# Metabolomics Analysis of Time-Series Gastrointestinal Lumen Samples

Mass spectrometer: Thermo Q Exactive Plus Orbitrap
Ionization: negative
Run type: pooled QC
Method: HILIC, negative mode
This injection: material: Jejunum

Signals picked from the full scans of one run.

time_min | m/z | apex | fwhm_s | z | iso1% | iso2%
7.00 | 115.919 | 1.7e5 | 6 | - | - | -
7.00 | 232.930 | 1.5e5 | 4 | 1 | 18 | -
7.00 | 61.987 | 1.5e5 | 8 | - | - | -
7.00 | 245.113 | 1.5e5 | 3 | - | - | -
7.00 | 168.835 | 1.1e5 | 8 | - | - | -
7.00 | 144.922 | 1.0e5 | 9 | - | - | -
7.00 | 436.161 | 9.9e4 | 2 | - | - | -
7.00 | 309.085 | 9.8e4 | 5 | - | - | -
7.00 | 271.081 | 8.9e4 | 8 | - | - | -
7.01 | 172.120 | 6.6e5 | 4 | 1 | 13 | -
7.01 | 330.202 | 5.9e5 | 2 | 1 | 15 | -
7.01 | 269.054 | 4.1e5 | 3 | 1 | 9 | 30
7.01 | 366.179 | 3.6e5 | 2 | - | - | -
7.01 | 329.063 | 3.4e5 | 2 | - | - | -
7.01 | 344.218 | 1.5e5 | 2 | - | - | -
7.01 | 102.955 | 1.3e5 | 3 | - | - | -
7.01 | 498.288 | 1.3e5 | 3 | - | - | -
7.01 | 278.054 | 1.2e5 | 2 | - | - | -
7.01 | 331.060 | 1.1e5 | 2 | - | - | -
7.01 | 173.003 | 1.0e5 | 8 | - | - | -
7.02 | 108.900 | 3.1e5 | 2 | - | - | -
7.02 | 208.933 | 2.4e5 | 3 | - | - | -
7.02 | 110.897 | 1.9e5 | 2 | - | - | -
7.02 | 210.930 | 9.9e4 | 3 | - | - | -
7.02 | 87.007 | 8.8e4 | 15 | - | - | -
7.03 | 112.984 | 3.9e5 | 3 | 1 | 3 | -
7.03 | 118.929 | 2.9e5 | 2 | - | - | -
7.03 | 233.077 | 2.4e5 | 2 | - | - | -
7.03 | 248.032 | 2.3e5 | 2 | 1 | 9 | -
7.03 | 143.045 | 1.4e5 | 2 | - | - | -
7.03 | 172.956 | 1.4e5 | 2 | - | - | -
7.03 | 293.087 | 1.1e5 | 2 | - | - | -
7.03 | 256.082 | 9.4e4 | 2 | - | - | -
7.04 | 286.852 | 1.3e5 | 2 | - | - | -
7.07 | 75.007 | 1.3e5 | 3 | - | - | -
7.07 | 380.842 | 6.2e5 | 6 | 1 | 7 | 28
7.07 | 212.920 | 2.4e5 | 7 | - | - | -
7.07 | 116.024 | 9.6e4 | 3 | - | - | -
7.07 | 716.688 | 9.3e4 | 4 | 1 | 18 | -
7.07 | 464.803 | 3.8e5 | 5 | - | - | -
7.07 | 548.765 | 3.0e5 | 5 | 1 | 9 | 45
7.07 | 632.726 | 1.7e5 | 5 | 1 | 12 | 52
7.07 | 466.801 | 1.4e5 | 5 | 1 | 8 | -
7.08 | 75.007 | 1.3e5 | 1 | - | - | -
7.10 | 91.002 | 6.7e5 | 1 | - | - | -
7.11 | 118.929 | 1.0e5 | 3 | - | - | -
7.12 | 247.111 | 1.7e5 | 3 | 1 | 11 | 5
7.12 | 140.148 | 1.5e5 | 1 | - | - | -
7.12 | 214.047 | 5.3e5 | 2 | 1 | 7 | 8
7.12 | 299.137 | 1.1e5 | 2 | - | - | -
7.13 | 97.028 | 9.9e4 | 1 | - | - | -
7.14 | 224.110 | 1.4e5 | 2 | 1 | 7 | 8
7.14 | 282.155 | 1.1e5 | 2 | 1 | 9 | -
7.14 | 286.852 | 1.1e5 | 5 | - | - | -
7.14 | 165.021 | 9.1e4 | 3 | - | - | -
7.14 | 141.018 | 6.2e5 | 1 | 1 | 7 | -
7.14 | 140.148 | 5.8e5 | 3 | 1 | 7 | -
7.14 | 243.061 | 2.5e5 | 3 | 1 | 10 | -
7.14 | 300.192 | 9.9e4 | 3 | 1 | 20 | -
7.15 | 197.065 | 5.3e5 | 3 | 1 | 7 | 2
7.15 | 283.066 | 1.5e5 | 3 | 1 | 11 | -
7.15 | 219.050 | 1.4e5 | 3 | 1 | 9 | -
7.15 | 97.028 | 1.3e5 | 2 | - | - | -
7.15 | 99.007 | 1.2e5 | 3 | - | - | -
7.15 | 65.013 | 1.0e5 | 13 | - | - | -
7.15 | 115.919 | 1.0e5 | 3 | - | - | -
7.15 | 605.365 | 1.0e5 | 6 | 1 | 34 | -
7.15 | 101.023 | 8.9e4 | 2 | - | - | -
7.16 | 102.955 | 8.9e4 | 2 | - | - | -
7.17 | 132.866 | 4.0e5 | 2 | - | - | -
7.17 | 118.929 | 2.5e5 | 6 | - | - | -
7.18 | 187.036 | 4.3e5 | 4 | 1 | 6 | 33
7.18 | 160.060 | 3.1e5 | 4 | 1 | 7 | -
7.18 | 61.987 | 1.5e5 | 2 | - | - | -
7.18 | 108.900 | 9.4e4 | 6 | - | - | -
7.19 | 182.031 | 9.3e4 | 6 | - | - | -
7.19 | 115.919 | 1.7e5 | 2 | - | - | -
7.19 | 353.105 | 9.5e4 | 14 | - | - | -
7.20 | 132.866 | 4.6e5 | 2 | - | - | -
7.20 | 116.927 | 2.5e5 | 2 | - | - | -
7.21 | 115.919 | 1.9e5 | 1 | - | - | -
7.21 | 541.264 | 1.0e5 | 2 | 1 | 29 | -
7.21 | 61.987 | 2.3e5 | 3 | - | - | -
7.22 | 352.103 | 5.1e5 | 15 | - | - | -
7.22 | 92.926 | 1.1e5 | 3 | - | - | -
7.23 | 132.866 | 5.1e5 | 2 | - | - | -
7.24 | 102.955 | 2.4e5 | 8 | - | - | -
7.24 | 115.919 | 2.0e5 | 3 | - | - | -
7.24 | 92.926 | 1.2e5 | 1 | - | - | -
7.24 | 110.023 | 1.0e5 | 1 | - | - | -
7.24 | 94.923 | 9.1e4 | 18 | - | - | -
7.25 | 286.176 | 8.8e4 | 3 | 1 | 16 | -
7.26 | 132.866 | 5.7e5 | 2 | - | - | -
7.26 | 116.927 | 4.2e5 | 4 | - | - | -
7.26 | 61.987 | 2.9e5 | 3 | - | - | -
7.26 | 134.864 | 4.6e5 | 22 | - | - | -
7.26 | 160.840 | 4.5e5 | 7 | 1 | 3 | 96
7.26 | 226.995 | 2.6e5 | 14 | - | - | -
7.26 | 136.861 | 1.7e5 | 22 | - | - | -
7.26 | 110.023 | 1.5e5 | 2 | - | - | -
7.26 | 164.835 | 1.4e5 | 6 | - | - | -
7.26 | 116.024 | 1.2e5 | 12 | - | - | -
7.27 | 170.832 | 1.2e5 | 7 | - | - | -
7.27 | 161.044 | 2.4e5 | 13 | - | - | -
7.29 | 61.987 | 2.9e5 | 2 | - | - | -
7.29 | 115.919 | 1.9e5 | 2 | - | - | -
7.29 | 367.102 | 2.7e5 | 15 | 1 | 21 | -
7.30 | 232.931 | 1.8e5 | 9 | - | - | -
7.30 | 254.066 | 1.1e5 | 2 | 1 | 12 | -
7.30 | 215.055 | 9.7e4 | 3 | - | - | -
7.31 | 227.139 | 5.6e5 | 6 | - | - | -
7.31 | 187.940 | 5.4e5 | 9 | - | - | -
7.31 | 116.927 | 4.6e5 | 3 | - | - | -
7.31 | 229.936 | 9.1e4 | 9 | - | - | -
7.31 | 174.954 | 8.9e4 | 11 | - | - | -
7.31 | 91.002 | 7.1e5 | 8 | - | - | -
7.31 | 172.956 | 6.6e5 | 21 | - | - | -
7.31 | 130.086 | 4.4e5 | 3 | 1 | 6 | -
7.31 | 161.044 | 2.8e5 | 4 | - | - | -
7.31 | 102.955 | 2.6e5 | 2 | - | - | -
7.31 | 191.055 | 2.6e5 | 21 | 1 | 8 | -
7.31 | 218.962 | 1.8e5 | 14 | - | - | -
7.31 | 191.018 | 1.7e5 | 18 | 1 | 9 | -
7.31 | 331.079 | 1.6e5 | 6 | 1 | 14 | 31
7.31 | 119.033 | 1.1e5 | 8 | - | - | -
7.31 | 131.033 | 1.1e5 | 9 | - | - | -
7.32 | 209.933 | 8.8e4 | 16 | - | - | -
7.32 | 140.148 | 1.4e5 | 3 | - | - | -
7.32 | 286.911 | 1.4e5 | 10 | - | - | -
7.32 | 192.028 | 1.1e5 | 19 | - | - | -
7.33 | 129.018 | 1.7e5 | 15 | - | - | -
7.33 | 335.052 | 1.1e5 | 3 | 1 | 18 | 34
7.33 | 116.024 | 1.1e5 | 2 | - | - | -
7.33 | 115.919 | 1.8e5 | 3 | - | - | -
7.33 | 94.979 | 1.0e5 | 21 | - | - | -
7.34 | 61.987 | 3.1e5 | 2 | - | - | -
7.34 | 282.083 | 1.8e5 | 2 | 1 | 9 | -
7.34 | 354.090 | 1.3e5 | 17 | - | - | -
7.35 | 116.927 | 4.8e5 | 3 | - | - | -
7.35 | 61.987 | 3.2e5 | 3 | - | - | -
7.35 | 257.042 | 1.0e5 | 3 | - | - | -
7.36 | 210.930 | 3.3e5 | 17 | - | - | -
7.36 | 183.015 | 1.0e5 | 2 | - | - | -
7.36 | 359.074 | 8.9e4 | 3 | - | - | -
7.38 | 116.927 | 4.8e5 | 4 | - | - | -
7.38 | 61.987 | 3.2e5 | 1 | - | - | -
7.38 | 511.107 | 1.0e5 | 2 | 1 | 27 | -
7.38 | 328.150 | 2.2e5 | 2 | 1 | 15 | -
7.39 | 132.866 | 4.0e5 | 2 | - | - | -
7.39 | 247.111 | 1.3e5 | 2 | 1 | 11 | -
7.39 | 394.197 | 1.1e5 | 2 | 1 | 23 | -
7.39 | 222.097 | 6.7e5 | 3 | 1 | 9 | -
7.39 | 235.108 | 2.0e5 | 3 | 1 | 11 | -
7.39 | 268.103 | 1.2e5 | 3 | 1 | 11 | -
7.39 | 285.093 | 9.3e4 | 3 | - | - | -
7.40 | 271.081 | 1.2e5 | 4 | 1 | 15 | -
7.40 | 189.039 | 5.0e5 | 4 | 1 | 8 | -
7.40 | 279.134 | 2.9e5 | 3 | 1 | 15 | -
7.41 | 253.118 | 2.9e5 | 2 | 1 | 15 | -
7.42 | 131.033 | 9.5e4 | 2 | - | - | -
7.42 | 61.987 | 3.2e5 | 3 | - | - | -
7.42 | 115.919 | 2.0e5 | 5 | - | - | -
7.42 | 229.071 | 9.9e4 | 3 | 1 | 9 | -
7.43 | 161.044 | 2.5e5 | 1 | - | - | -
7.44 | 216.017 | 9.1e4 | 6 | - | - | -
7.45 | 104.952 | 1.0e5 | 31 | - | - | -
7.46 | 232.924 | 1.5e5 | 12 | - | - | -
7.46 | 131.033 | 1.3e5 | 3 | - | - | -
7.46 | 102.955 | 3.4e5 | 11 | - | - | -
7.46 | 161.044 | 3.2e5 | 1 | - | - | -
7.46 | 71.012 | 1.3e5 | 2 | - | - | -
7.46 | 190.927 | 1.2e5 | 13 | - | - | -
7.47 | 61.987 | 3.3e5 | 9 | - | - | -
7.47 | 132.866 | 4.5e5 | 4 | - | - | -
7.47 | 115.919 | 2.1e5 | 4 | - | - | -
7.48 | 71.012 | 2.0e5 | 1 | - | - | -
7.48 | 294.093 | 8.7e4 | 2 | 2 | 37 | -
7.49 | 132.866 | 4.1e5 | 11 | - | - | -
7.50 | 113.023 | 4.1e5 | 4 | - | - | -
7.50 | 215.139 | 3.9e5 | 2 | 1 | 12 | -
7.50 | 82.953 | 1.5e5 | 29 | - | - | -
7.50 | 98.970 | 1.4e5 | 18 | - | - | -
7.50 | 395.202 | 1.1e5 | 2 | 1 | 20 | -
7.50 | 273.037 | 2.4e5 | 3 | 1 | 11 | 32
7.51 | 237.060 | 1.9e5 | 3 | 1 | 8 | -
7.52 | 71.012 | 3.7e5 | 2 | - | - | -
7.52 | 100.932 | 4.4e5 | 22 | - | - | -
7.52 | 112.022 | 1.6e5 | 1 | - | - | -
7.52 | 113.023 | 4.2e5 | 3 | - | - | -
7.52 | 102.955 | 2.4e5 | 5 | - | - | -
7.52 | 101.023 | 1.9e5 | 2 | - | - | -
7.53 | 131.033 | 2.0e5 | 1 | - | - | -
7.54 | 333.008 | 1.3e5 | 2 | 1 | 9 | -
7.55 | 222.996 | 2.9e5 | 2 | 1 | 4 | -
7.55 | 148.042 | 1.7e5 | 3 | - | - | -
7.55 | 156.006 | 1.5e5 | 3 | - | - | -
7.55 | 328.106 | 1.3e5 | 3 | - | - | -
7.55 | 112.015 | 9.9e4 | 2 | - | - | -
7.55 | 119.033 | 3.6e5 | 5 | - | - | -
7.56 | 143.033 | 4.3e5 | 4 | - | - | -
